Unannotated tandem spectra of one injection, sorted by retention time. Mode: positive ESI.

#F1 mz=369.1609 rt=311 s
mass/charge	rel. int.
156.047	100.0
98.005	47.2
213.068	34.8
250.158	26.6
187.089	16.8
157.049	10.6
284.142	9.1
126.037	7.2
268.171	6.8
120.080	6.4
117.068	6.1
251.163	5.8
158.044	4.0
214.071	3.5
132.010	3.0
285.194	2.9
99.007	2.8
91.055	2.7
312.136	2.7
146.095	2.5
129.068	2.3
285.139	2.1
105.069	2.1

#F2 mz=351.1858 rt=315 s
mass/charge	rel. int.
168.080	100.0
169.086	30.6
144.101	15.6
167.072	8.7
212.105	8.3
156.080	6.9
170.090	5.5
110.060	4.2
331.163	3.2
130.064	2.7
129.065	2.7
144.079	2.4
256.129	2.4
195.090	2.3
91.052	2.0

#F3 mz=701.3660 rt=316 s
mass/charge	rel. int.
168.080	100.0
701.367	18.3
169.084	13.0
335.197	4.4
333.182	3.8
530.275	3.4
167.072	3.2

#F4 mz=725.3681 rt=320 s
mass/charge	rel. int.
268.148	100.0
197.074	68.3
171.095	59.7
430.233	51.9
296.141	50.7
140.051	34.1
311.176	24.5
431.236	19.7
269.150	16.2
270.149	12.6
250.160	11.8
199.074	9.0
198.078	8.7
432.239	7.3
285.194	6.2
411.252	5.8
298.142	5.7
172.095	5.3
195.057	5.1
297.153	5.1

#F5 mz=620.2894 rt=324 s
mass/charge	rel. int.
167.117	100.0
540.007	80.3
477.991	32.1
195.112	30.5
558.016	27.1
264.116	18.0
475.994	18.0
393.971	16.2
455.989	15.8
415.973	10.5
413.977	10.1
331.954	9.7
168.120	8.6
541.008	6.9
196.116	6.4
351.961	6.1
395.963	5.5
457.981	4.5
289.944	4.3
353.957	3.9
373.964	3.7
290.929	3.7
212.140	3.6
265.118	3.5
292.113	3.5
333.948	3.4
311.945	3.3
274.934	3.3

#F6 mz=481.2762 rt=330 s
mass/charge	rel. int.
481.279	100.0
437.265	13.3
438.265	5.7
414.243	4.0
149.093	2.6
289.156	2.4

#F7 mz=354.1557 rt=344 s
mass/charge	rel. int.
126.037	100.0
98.005	43.9
183.058	42.1
157.078	29.0
250.157	22.0
117.070	7.5
254.132	7.5
127.039	6.5
142.938	5.8
268.170	4.8
251.163	4.6
120.079	4.5
99.008	4.5
184.061	4.1
311.124	3.7
347.156	3.5
188.052	3.3
91.054	3.2
158.087	3.0
129.069	2.9
128.032	2.8
169.079	2.6
266.153	2.3

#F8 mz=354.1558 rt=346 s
mass/charge	rel. int.
126.036	100.0
98.005	55.6
183.059	41.4
250.157	25.7
157.079	15.3
311.123	11.0
117.069	8.2
127.040	7.7
254.134	7.0
142.937	7.0
99.008	6.1
184.061	4.5
70.995	4.3
120.080	4.2
129.067	4.0
268.169	3.9
251.160	3.5
185.053	3.3
105.069	3.0
128.032	2.9
347.155	2.8
131.083	2.5
116.017	2.2
118.072	2.2
188.054	2.2

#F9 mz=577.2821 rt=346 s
mass/charge	rel. int.
311.126	100.0
142.938	23.8
312.129	12.0
313.123	5.3
329.136	4.2

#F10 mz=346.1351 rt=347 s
mass/charge	rel. int.
136.921	100.0
154.932	49.7
172.941	23.4
341.129	5.5
190.952	5.3
323.122	5.3
305.107	5.0
138.918	3.8
156.927	2.7
223.138	2.5
174.942	2.1
243.163	2.0

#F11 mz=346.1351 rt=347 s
mass/charge	rel. int.
136.920	100.0
154.931	59.7
172.942	20.2
323.122	11.2
190.955	8.8
305.108	8.6
341.128	6.6
243.163	5.6
225.154	3.8
156.929	3.7
192.878	3.6
138.917	3.4
306.111	2.6
210.890	2.4
120.926	2.4
342.135	2.1

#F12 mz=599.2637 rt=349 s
mass/charge	rel. int.
311.125	100.0
142.938	18.4
312.127	15.2
313.123	7.6
599.263	6.4
329.138	2.9

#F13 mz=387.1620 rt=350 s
mass/charge	rel. int.
136.921	100.0
154.931	61.2
341.129	26.0
172.942	24.9
305.110	21.9
323.121	20.4
190.952	13.3
272.835	8.1
359.139	6.8
243.161	6.3
210.892	5.1
192.879	4.8
261.169	4.2
138.918	3.6
225.152	3.3
290.849	3.2
308.859	2.8
306.111	2.8
326.869	2.5
343.132	2.5
156.930	2.3
208.963	2.1
228.899	2.0

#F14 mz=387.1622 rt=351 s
mass/charge	rel. int.
136.921	100.0
154.932	52.1
305.109	21.5
323.117	19.9
172.942	19.7
341.131	19.0
190.953	11.5
272.835	6.2
359.143	5.8
138.918	5.5
192.877	5.5
243.158	5.2
290.844	4.7
342.134	4.0
261.172	3.8
156.929	3.3
210.888	3.0
308.861	3.0
306.111	3.0
228.901	2.7
174.941	2.3

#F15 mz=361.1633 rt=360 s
mass/charge	rel. int.
140.052	100.0
98.005	45.5
197.074	34.5
250.158	19.9
171.094	16.0
141.055	8.8
268.149	8.3
117.069	5.5
251.162	4.3
142.048	3.7
120.080	3.7
198.076	3.6
91.054	2.9
70.995	2.6
99.008	2.5
129.069	2.0

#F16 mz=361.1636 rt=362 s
mass/charge	rel. int.
140.052	100.0
98.005	48.8
197.073	32.1
250.158	18.5
171.094	14.4
141.055	9.2
268.148	6.7
117.069	6.1
138.036	5.6
142.048	4.1
251.162	4.0
120.080	3.8
91.054	3.7
198.077	3.5
99.008	3.5
70.995	3.1
129.069	2.2
100.001	2.1
169.079	2.0

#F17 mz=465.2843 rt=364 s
mass/charge	rel. int.
419.216	100.0
299.257	47.1
420.220	33.7
465.280	25.3
401.203	18.8
300.262	11.9
195.001	11.6
120.965	8.6
462.258	8.2
161.130	7.3
339.246	7.1
421.220	6.3
463.259	5.1
403.217	5.0
402.208	4.5
175.146	4.3
109.100	4.0
95.086	3.9
203.176	3.9

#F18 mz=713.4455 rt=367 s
mass/charge	rel. int.
713.445	100.0

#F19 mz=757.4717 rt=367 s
mass/charge	rel. int.
757.472	100.0

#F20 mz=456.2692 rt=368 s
mass/charge	rel. int.
456.269	100.0
453.259	6.1
133.085	5.2
453.761	5.1
89.060	4.8
147.079	4.2
305.157	3.5
437.233	3.5
393.211	3.3
421.219	3.0
261.130	2.9
451.231	2.6
349.183	2.5
199.093	2.2
454.265	2.1
191.107	1.8
177.111	1.6
377.190	1.5
407.199	1.4
233.068	1.3
243.119	1.3
173.095	1.2
277.091	1.1
365.149	1.1
171.061	1.0
111.040	0.9
144.076	0.9
287.145	0.9

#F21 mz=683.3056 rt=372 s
mass/charge	rel. int.
683.305	100.0
277.215	2.4
133.085	2.1
233.192	1.5
563.355	1.4
89.060	1.3
165.090	1.3
177.111	1.1
603.405	0.8
654.385	0.7
603.348	0.7
147.078	0.6

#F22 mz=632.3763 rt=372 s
mass/charge	rel. int.
632.376	100.0
133.084	5.2
316.189	4.0
166.088	3.6
89.059	3.1
144.074	2.7
507.279	2.6
627.336	2.6
177.113	2.5

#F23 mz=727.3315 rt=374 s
mass/charge	rel. int.
727.332	100.0
133.085	4.1
277.215	3.7
627.399	2.3
233.189	2.1
647.439	1.6
89.058	1.5
177.112	1.2
165.089	1.0
607.384	1.0
626.397	1.0
625.387	0.9
278.217	0.8
221.136	0.7
147.078	0.7
294.205	0.6
648.437	0.6
535.307	0.6
313.271	0.6
321.243	0.5

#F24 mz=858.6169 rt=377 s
mass/charge	rel. int.
316.185	100.0
758.474	51.1
759.479	19.3
757.474	19.2
317.188	17.3
133.085	10.2
277.215	7.6
779.514	6.0
177.110	6.0
233.188	4.8
89.059	4.5
855.402	3.6
587.395	3.5
278.218	2.8
321.242	2.8
780.515	2.6
760.479	2.0

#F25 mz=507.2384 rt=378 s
mass/charge	rel. int.
456.268	100.0
507.238	83.0
456.772	46.8
457.270	12.8
504.230	6.8
504.729	6.4
457.769	5.6
505.233	3.8
492.303	2.7
345.063	2.6
233.189	2.5
277.094	2.3
233.063	2.2
455.292	2.1
433.107	2.0

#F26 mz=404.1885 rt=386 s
mass/charge	rel. int.
404.189	100.0
386.179	30.6
358.181	13.4
250.088	9.5
387.178	9.5
359.179	8.3
290.123	7.1
223.077	6.5
401.288	6.4
249.092	5.7
175.077	4.9
289.124	4.4
402.171	4.4
247.078	4.2
276.106	4.0
332.174	3.8
207.045	3.8
317.140	3.6
331.173	3.4
316.131	3.3
274.093	3.1
201.029	3.0
235.077	3.0

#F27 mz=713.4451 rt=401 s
mass/charge	rel. int.
713.445	100.0

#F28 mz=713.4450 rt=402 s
mass/charge	rel. int.
713.445	100.0

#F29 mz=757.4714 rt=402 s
mass/charge	rel. int.
757.471	100.0

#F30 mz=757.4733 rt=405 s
mass/charge	rel. int.
757.471	100.0
755.454	0.6

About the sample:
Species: Homo sapiens
Instrument: maXis
Preparation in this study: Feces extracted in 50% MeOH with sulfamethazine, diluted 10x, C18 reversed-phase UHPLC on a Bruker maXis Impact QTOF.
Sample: treatment: no buffer; material: feces; method: C18 RP-UHPLC, Bruker maXis Impact; clinical group: HIV infection with opioid and methamphetamine addiction; extract: 50% methanol
Title: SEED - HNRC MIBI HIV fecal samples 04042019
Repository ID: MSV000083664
